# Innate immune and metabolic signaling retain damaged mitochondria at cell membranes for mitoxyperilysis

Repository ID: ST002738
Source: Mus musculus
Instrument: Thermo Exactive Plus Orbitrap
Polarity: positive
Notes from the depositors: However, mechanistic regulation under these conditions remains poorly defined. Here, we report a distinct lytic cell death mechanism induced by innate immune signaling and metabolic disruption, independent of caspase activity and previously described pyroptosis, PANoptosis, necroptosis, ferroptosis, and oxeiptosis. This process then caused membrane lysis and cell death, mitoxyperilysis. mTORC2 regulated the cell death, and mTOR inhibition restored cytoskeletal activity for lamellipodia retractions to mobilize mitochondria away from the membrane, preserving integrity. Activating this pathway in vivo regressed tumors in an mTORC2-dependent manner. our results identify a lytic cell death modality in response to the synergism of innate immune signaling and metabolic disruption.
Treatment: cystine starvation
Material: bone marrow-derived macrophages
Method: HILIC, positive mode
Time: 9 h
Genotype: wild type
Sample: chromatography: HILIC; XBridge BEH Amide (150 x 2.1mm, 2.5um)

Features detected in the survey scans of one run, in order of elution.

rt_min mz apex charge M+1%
16.10 657.9684 3.1e5 - -
16.10 626.9868 2.7e5 - -
16.10 282.9488 2.2e5 - -
16.14 850.0513 2.8e6 - -
16.14 727.0483 2.7e6 - -
16.14 686.0466 2.1e6 - -
16.14 425.2135 1.7e6 - -
16.14 768.5509 1.2e6 - -
16.14 891.5554 1.1e6 - -
16.14 299.0430 4.9e5 - -
16.14 104.9638 4.3e5 - -
16.14 184.1024 3.8e5 - -
16.14 186.9272 2.4e5 - -
16.17 898.0892 1.8e6 - -
16.17 652.0814 1.7e6 - -
16.17 734.5858 1.5e6 - -
16.17 857.5888 1.3e6 - -
16.17 693.5839 1.1e6 - -
16.17 645.0459 1.0e6 - -
16.17 479.0123 9.1e5 - -
16.17 587.0361 8.5e5 - -
16.17 91.6221 8.4e5 - -
16.17 604.0452 8.1e5 - -
16.17 898.5904 8.0e5 - -
16.17 669.0388 7.4e5 - -
16.17 751.0401 7.1e5 - -
16.17 66.2485 6.2e5 - -
16.17 281.0533 5.2e5 - -
16.17 763.0616 5.1e5 - -
16.17 804.0632 4.9e5 - -
16.17 561.0149 4.0e5 - -
16.17 589.0333 3.6e5 - -
16.17 387.0531 3.5e5 - -
16.17 207.0989 2.4e5 - -
16.21 423.0304 1.1e6 - -
16.21 67.9351 7.1e5 - -
16.21 343.0243 7.0e5 - -
16.21 652.5836 6.3e5 - -
16.21 811.0995 5.7e5 - -
16.21 425.0274 4.0e5 - -
16.25 625.6527 3.4e6 1 15
16.25 477.2037 3.0e6 - -
16.25 837.6939 2.9e6 2 67
16.25 284.0687 2.7e6 - -
16.25 284.0662 2.4e6 - -
16.25 871.6603 2.3e6 1 26
16.25 741.6219 1.9e6 2 83
16.25 782.6222 1.8e6 2 54
16.25 341.0274 1.5e6 - -
16.25 445.1944 1.5e6 - -
16.25 536.1142 1.3e6 2 47
16.25 99.0913 1.2e6 - -
16.25 324.0952 1.2e6 - -
16.25 366.0700 1.1e6 - -
16.25 293.0243 1.1e6 - -
16.25 279.0979 8.8e5 - -
16.25 157.1333 8.0e5 - -
16.25 683.1097 7.5e5 - -
16.25 351.0560 7.2e5 - -
16.25 647.0951 6.5e5 - -
16.25 259.0720 5.0e5 - -
16.25 366.1957 4.9e5 - -
16.25 264.0799 4.5e5 - -
16.28 864.1233 2.7e6 2 52
16.28 282.1417 1.7e6 - -
16.28 211.1050 1.5e6 - -
16.28 505.0338 1.1e6 - -
16.28 433.0590 9.0e5 - -
16.28 777.0901 7.3e5 - -
16.28 240.1026 6.3e5 - -
16.28 507.0304 4.7e5 - -
16.28 125.9353 4.3e5 - -
16.28 293.2442 2.8e5 - -
16.32 891.0533 2.7e6 - -
16.32 816.5883 1.8e6 - -
16.32 233.0867 1.3e6 - -
16.32 315.0894 8.4e5 - -
16.32 633.0222 5.1e5 - -
16.32 671.0367 3.2e5 - -
16.32 199.0010 3.2e5 - -
16.32 251.1357 2.4e5 - -
16.36 140.0680 1.4e6 - -
16.36 74.0963 7.0e5 - -
16.36 263.1360 6.5e5 - -
16.36 245.9567 5.4e5 - -
16.36 312.0397 4.9e5 - -
16.36 404.0828 4.1e5 - -
16.36 148.0343 3.7e5 - -
16.39 254.9821 3.3e6 1 8
16.39 524.9622 1.3e6 - -
16.39 172.9795 7.2e5 - -
16.39 606.9648 7.1e5 - -
16.39 154.9771 2.4e5 - -
16.43 383.0766 2.9e6 - -
16.43 547.0833 2.0e6 - -
16.43 465.0800 1.7e6 - -
16.43 789.9922 1.6e6 1 42
16.43 871.9948 1.3e6 - -
16.43 291.0944 7.9e5 - -
16.43 829.0015 7.8e5 - -
16.43 313.0762 7.4e5 - -
16.43 573.0982 6.0e5 - -
16.43 203.0523 4.5e5 - -
16.43 185.0490 4.4e5 - -
16.43 284.9713 3.5e5 - -
16.43 737.1027 3.1e5 - -
16.43 554.9708 3.0e5 - -
16.43 529.0226 2.8e5 - -
16.43 241.0529 2.7e5 - -
16.43 90.6390 2.4e5 - -
16.47 654.9675 3.2e6 1 22
16.47 736.9703 3.1e6 1 18
16.47 818.9728 3.0e6 1 21
16.47 301.0737 2.8e6 - -
16.47 345.0998 2.0e6 1 18
16.47 629.0848 1.8e6 - -
16.47 263.0972 1.7e6 - -
16.47 326.9560 1.7e6 - -
16.47 410.9562 1.6e6 - -
16.47 830.9942 1.5e6 1 48
16.47 748.9901 1.1e6 2 71
16.47 707.9899 1.1e6 1 41
16.47 197.0894 1.1e6 - -
16.47 427.1029 1.0e6 - -
16.47 673.1113 1.0e6 - -
16.47 305.1074 9.2e5 - -
16.47 327.0895 9.0e5 - -
16.47 509.1061 8.8e5 - -
16.47 591.1088 8.8e5 - -
16.47 241.1154 8.7e5 - -
16.47 304.1232 8.6e5 - -
16.47 655.1007 7.2e5 - -
16.47 700.1210 6.7e5 - -
16.47 790.4934 6.2e5 2 107
16.47 328.9531 6.0e5 - -
16.47 395.0790 5.5e5 - -
16.47 162.9506 4.1e5 - -
16.47 550.1328 3.7e5 - -
16.47 162.0499 3.6e5 - -
16.47 326.0552 2.8e5 - -
16.51 582.9936 1.2e6 - -
16.51 268.1260 1.1e6 - -
16.51 290.1080 1.0e6 - -
16.51 468.1296 8.4e5 - -
16.51 397.0923 8.1e5 - -
16.51 315.0894 8.1e5 - -
16.51 386.1263 7.3e5 - -
16.51 372.1105 7.1e5 - -
16.51 454.1140 6.1e5 - -
16.51 688.9664 6.1e5 1 13
16.51 831.4958 5.7e5 2 124
16.51 643.1008 5.3e5 - -
16.51 479.0952 5.0e5 - -
16.51 632.1348 4.5e5 - -
16.51 795.0066 4.3e5 - -
16.51 873.4961 3.1e5 - -
16.51 725.1032 2.7e5 - -
16.51 525.9655 2.6e5 - -
16.51 447.0191 2.6e5 - -
16.51 105.9970 2.4e5 - -
16.51 194.1343 2.3e5 - -
16.51 283.1254 2.2e5 - -
16.55 107.0701 1.1e6 - -
16.55 249.0815 9.9e5 - -
16.55 331.0842 8.5e5 - -
16.55 269.1122 6.7e5 - -
16.55 272.0051 6.1e5 - -
16.55 577.0933 4.9e5 - -
16.55 413.0872 4.6e5 - -
16.55 227.0997 4.6e5 - -
16.55 659.0953 4.2e5 - -
16.55 495.0906 4.2e5 - -
16.55 543.9819 3.7e5 - -
16.55 526.9627 3.3e5 - -
16.59 664.9963 9.7e5 - -
16.59 332.1206 8.1e5 - -
16.59 268.8809 7.5e5 - -
16.59 872.4957 5.4e5 2 99
16.59 185.0479 5.3e5 - -
16.59 721.5167 3.7e5 - -
16.59 667.4897 3.4e5 2 99
16.59 754.0051 3.0e5 - -
16.59 157.9744 3.0e5 - -
16.59 186.9274 2.9e5 - -
16.59 841.9793 2.9e5 - -
16.59 432.7661 2.2e5 - -
16.59 339.0914 2.2e5 - -
16.62 761.5148 3.1e6 1 12
16.62 763.0183 3.0e6 - -
16.62 721.0154 1.0e6 - -
16.62 91.6222 7.4e5 - -
16.62 770.9681 6.7e5 - -
16.62 836.0071 4.0e5 - -
16.62 90.6390 2.7e5 - -
16.62 608.9655 2.4e5 - -
16.66 638.0102 2.5e6 1 13
16.66 442.9588 8.5e5 - -
16.66 183.0739 6.3e5 - -
16.66 846.0238 6.3e5 - -
16.66 708.4913 4.2e5 - -
